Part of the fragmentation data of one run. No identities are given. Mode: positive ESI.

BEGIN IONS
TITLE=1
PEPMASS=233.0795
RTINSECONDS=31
84.959 6
105.036 3
118.943 3
143.999 6
144.956 10
146.976 4
158.016 5
162.013 4
162.968 15
163.027 10
164.968 4
165.976 4
179.036 5
180.980 4
183.021 7
189.006 4
193.001 4
197.987 4
203.977 3
204.060 7
215.026 3
233.081 100
END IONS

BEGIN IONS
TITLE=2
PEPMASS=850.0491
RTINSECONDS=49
164.960 6
167.938 4
173.995 5
212.914 11
243.916 5
288.011 5
299.918 6
451.964 5
452.958 5
474.957 4
531.429 5
543.951 6
563.984 11
593.039 5
675.974 24
679.002 5
693.999 5
722.907 5
808.002 100
809.004 16
810.007 6
850.056 5
END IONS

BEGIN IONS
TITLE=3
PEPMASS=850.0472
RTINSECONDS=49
175.989 6
180.975 6
225.931 7
231.921 7
235.977 7
245.938 11
246.924 10
248.719 7
299.932 10
388.981 6
452.980 8
520.921 6
563.978 6
584.954 6
662.856 6
675.987 6
693.990 8
715.940 6
807.922 7
807.998 100
808.968 8
809.017 15
END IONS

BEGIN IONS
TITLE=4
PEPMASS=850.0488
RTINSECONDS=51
164.957 5
212.914 6
225.930 6
228.910 5
232.938 5
233.077 3
236.963 6
245.940 9
247.009 5
299.930 5
340.928 4
348.969 4
373.746 3
451.944 4
564.934 4
655.976 4
670.299 4
675.975 11
808.002 100
809.014 16
810.007 4
850.037 11
END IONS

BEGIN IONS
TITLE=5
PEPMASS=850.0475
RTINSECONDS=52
151.945 7
183.978 6
210.916 5
226.928 5
227.924 9
233.082 10
235.980 8
245.939 14
248.915 12
258.898 6
290.935 5
348.958 6
397.803 6
431.932 5
447.999 5
451.949 6
541.969 5
613.330 5
655.988 10
807.927 8
808.001 100
809.008 8
END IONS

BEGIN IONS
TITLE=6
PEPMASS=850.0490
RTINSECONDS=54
108.027 6
164.957 6
175.990 8
207.923 8
215.982 4
225.934 8
243.938 5
245.933 7
299.930 15
320.929 5
411.938 5
471.943 6
563.970 8
595.801 4
675.992 18
676.960 5
695.977 6
807.919 5
808.007 100
808.987 13
817.104 5
850.042 16
END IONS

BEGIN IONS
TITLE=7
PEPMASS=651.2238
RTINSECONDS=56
128.871 6
186.844 5
215.790 8
239.882 8
274.942 6
296.202 6
337.107 100
337.166 6
338.109 16
341.120 6
356.971 5
365.938 7
420.046 7
462.897 9
467.733 6
475.403 8
479.908 11
485.478 6
512.910 6
526.499 6
609.115 5
624.892 6
END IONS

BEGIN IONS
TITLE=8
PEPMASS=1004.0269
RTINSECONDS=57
84.078 13
84.961 9
87.099 5
191.007 6
294.940 6
404.771 6
519.665 5
595.902 6
629.738 5
648.834 6
688.045 6
728.699 5
768.692 5
783.817 7
793.628 5
805.829 7
863.252 6
921.987 5
922.038 5
944.000 100
944.998 13
998.515 7
END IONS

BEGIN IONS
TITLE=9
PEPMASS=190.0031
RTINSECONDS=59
84.960 100
88.956 8
93.018 7
100.989 8
102.971 7
105.032 10
118.945 7
125.985 14
130.965 8
131.933 7
134.975 14
143.001 7
143.997 8
144.957 34
162.014 10
162.935 8
162.970 26
163.027 7
165.050 8
167.032 7
180.980 10
181.041 7
END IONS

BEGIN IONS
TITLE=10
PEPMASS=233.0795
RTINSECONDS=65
84.959 23
86.096 7
100.970 6
105.034 10
113.968 6
119.976 6
120.983 6
144.957 9
144.996 9
154.961 8
155.104 6
174.902 6
178.964 9
179.060 9
186.098 7
190.971 13
192.998 10
194.011 6
196.912 11
208.979 13
211.019 6
233.081 100
END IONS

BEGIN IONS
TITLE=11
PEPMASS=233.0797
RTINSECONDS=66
84.960 100
86.954 28
102.950 32
111.948 26
116.963 60
117.946 37
125.982 44
128.024 41
131.978 62
142.017 28
142.067 29
144.961 52
148.983 30
149.966 29
153.956 31
161.019 46
162.971 64
174.994 30
183.019 38
190.964 41
193.001 45
217.095 44
END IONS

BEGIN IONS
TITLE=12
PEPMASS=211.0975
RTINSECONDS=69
77.041 8
84.961 5
86.096 12
95.083 5
98.059 5
99.005 4
105.034 70
106.039 9
107.048 4
124.048 5
125.994 4
127.011 5
135.090 5
137.094 5
149.062 100
150.062 6
151.073 4
153.048 5
160.992 5
167.977 4
176.983 5
195.124 4
END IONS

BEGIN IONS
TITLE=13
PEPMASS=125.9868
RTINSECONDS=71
82.064 8
84.079 6
84.960 100
85.962 7
91.943 8
95.911 5
106.943 8
108.045 10
109.023 8
110.026 7
110.974 6
111.042 11
113.028 6
120.982 8
125.984 3
END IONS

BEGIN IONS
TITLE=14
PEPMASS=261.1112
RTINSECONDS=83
84.959 20
99.078 11
100.932 7
102.055 13
109.104 14
113.060 10
113.100 18
115.038 8
130.944 8
131.001 8
139.111 10
142.970 13
163.031 10
174.990 7
185.979 14
206.037 10
211.850 10
218.976 15
223.045 10
230.890 7
242.891 8
261.108 100
END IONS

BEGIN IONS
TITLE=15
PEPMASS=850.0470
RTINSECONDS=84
153.001 9
175.035 8
185.949 6
209.945 9
212.916 9
242.931 7
248.916 11
256.965 9
258.966 8
298.294 7
300.952 6
319.932 7
357.953 9
475.771 7
583.969 14
655.971 9
675.994 13
676.873 7
676.987 11
808.003 100
808.089 7
808.999 19
END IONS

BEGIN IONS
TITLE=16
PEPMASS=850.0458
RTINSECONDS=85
132.995 5
167.941 6
233.084 5
242.989 5
243.944 4
245.938 6
248.913 11
287.757 5
319.941 13
411.937 5
471.967 6
543.965 5
583.984 5
656.979 6
676.000 12
695.983 6
727.044 6
742.761 5
807.833 5
808.001 100
808.899 6
809.003 13
END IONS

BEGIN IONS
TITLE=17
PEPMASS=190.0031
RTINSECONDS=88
82.958 8
84.960 100
86.095 9
91.019 8
100.969 20
102.970 12
106.966 9
109.103 11
111.079 9
116.964 20
130.098 10
141.960 8
143.993 10
144.960 30
145.021 23
156.050 11
159.093 10
160.977 14
162.009 13
162.971 24
180.978 13
181.041 10
END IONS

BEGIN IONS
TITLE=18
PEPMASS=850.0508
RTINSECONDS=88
173.994 5
225.931 11
234.948 5
245.937 11
247.929 7
254.975 11
335.967 8
350.990 6
357.744 5
372.895 6
451.954 5
453.941 5
470.936 6
523.943 7
526.779 6
665.792 5
675.974 12
676.027 7
712.640 5
808.002 100
809.018 16
850.055 17
END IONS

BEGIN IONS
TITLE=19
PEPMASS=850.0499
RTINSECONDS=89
175.992 7
185.954 10
210.930 5
227.930 11
245.939 7
246.834 5
247.917 4
249.896 4
256.975 5
299.926 5
319.923 6
328.968 6
387.316 5
543.962 14
620.805 5
624.843 5
655.983 6
675.982 15
695.988 5
808.000 100
809.004 19
850.053 7
END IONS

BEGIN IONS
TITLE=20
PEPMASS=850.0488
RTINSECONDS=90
153.985 6
185.946 5
189.003 6
210.920 6
228.911 13
233.080 10
245.934 9
247.933 6
262.785 5
306.177 7
359.958 5
388.987 6
431.941 7
451.963 7
563.966 7
583.973 7
675.530 6
676.002 7
693.850 6
807.909 11
807.998 100
809.014 11
END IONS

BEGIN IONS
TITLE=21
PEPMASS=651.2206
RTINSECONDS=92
235.786 6
257.833 4
331.961 4
337.105 100
338.111 18
363.189 6
366.135 6
368.785 8
372.082 6
380.427 6
393.972 5
416.953 4
423.842 12
430.947 5
439.145 4
472.821 5
523.884 4
539.909 6
602.905 8
605.219 8
609.783 3
624.588 9
END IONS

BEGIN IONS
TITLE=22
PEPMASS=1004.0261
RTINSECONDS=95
84.960 5
88.110 7
231.969 7
233.069 10
300.849 8
307.001 4
389.822 4
409.427 8
467.937 5
470.933 5
587.912 4
757.092 5
806.664 4
817.868 4
845.393 7
858.000 4
888.283 5
922.017 17
943.427 7
943.995 100
944.898 4
944.987 22
END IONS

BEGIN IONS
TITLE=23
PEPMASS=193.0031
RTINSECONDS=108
84.960 100
86.096 15
115.031 12
119.000 11
132.094 8
146.978 10
148.991 11
152.931 6
163.978 12
164.013 13
164.956 7
164.984 33
165.013 13
169.960 11
174.989 11
175.017 7
176.980 6
177.132 10
181.085 9
182.914 13
182.976 13
183.020 21
END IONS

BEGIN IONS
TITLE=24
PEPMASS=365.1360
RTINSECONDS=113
82.946 9
105.037 7
107.049 10
114.968 6
149.048 9
156.055 9
164.077 10
165.007 8
168.951 11
172.944 7
187.037 13
191.022 7
219.034 9
224.091 8
242.978 8
266.835 9
291.030 9
292.040 8
295.070 10
302.975 7
308.968 10
365.141 100
END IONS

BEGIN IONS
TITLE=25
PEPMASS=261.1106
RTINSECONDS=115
83.023 14
83.087 11
84.959 18
99.987 10
118.089 14
131.000 26
138.057 12
141.958 9
149.011 26
164.987 11
165.092 15
171.034 10
175.044 11
186.987 20
187.027 12
193.005 12
197.964 14
201.184 14
205.023 16
208.969 9
235.026 9
261.112 100
END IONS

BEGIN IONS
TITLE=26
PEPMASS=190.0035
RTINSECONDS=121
84.958 100
85.065 10
87.043 10
97.030 9
100.989 9
102.972 10
105.034 18
113.060 11
118.979 19
121.966 9
143.997 19
144.960 13
145.019 15
145.966 8
148.946 13
151.026 9
160.978 12
162.973 28
163.024 18
163.969 10
181.039 27
185.013 8
END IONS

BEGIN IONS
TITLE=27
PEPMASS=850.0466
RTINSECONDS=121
146.004 13
211.929 11
227.925 21
243.949 11
248.913 21
266.933 11
312.947 12
316.839 11
326.864 11
328.940 12
329.986 11
425.928 11
431.944 21
451.943 11
532.643 12
585.446 12
626.777 11
675.978 27
676.987 18
709.598 11
808.002 100
809.004 16
END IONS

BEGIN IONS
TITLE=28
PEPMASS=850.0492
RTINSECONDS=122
107.012 7
153.003 6
153.988 7
175.989 6
216.950 6
228.912 6
245.939 9
248.925 7
325.248 7
354.029 5
411.951 5
421.994 5
432.934 6
451.951 6
474.503 5
477.253 6
543.953 5
565.034 6
675.980 13
694.000 8
808.007 100
809.010 21
END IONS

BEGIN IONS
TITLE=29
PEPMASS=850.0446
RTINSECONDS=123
175.991 5
185.954 8
225.932 12
228.908 6
233.087 6
236.956 9
245.942 12
246.921 7
256.978 5
268.963 8
271.956 6
299.929 12
300.925 8
334.999 6
543.973 9
569.837 5
649.472 7
676.990 7
695.996 8
808.000 100
808.973 7
809.035 7
END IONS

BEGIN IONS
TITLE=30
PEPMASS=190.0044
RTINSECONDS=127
84.961 100
87.042 8
105.030 8
117.963 10
118.945 14
127.002 8
129.977 6
134.944 6
134.973 6
142.968 11
146.997 8
149.955 9
150.018 7
150.030 8
152.042 9
163.028 19
164.042 8
166.988 12
172.950 12
173.077 10
177.053 9
180.987 17
END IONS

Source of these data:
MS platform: maXis
Run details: run type: blank
Study: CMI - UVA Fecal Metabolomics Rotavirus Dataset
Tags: CMI, GNPS, Fecal, Metabolomics
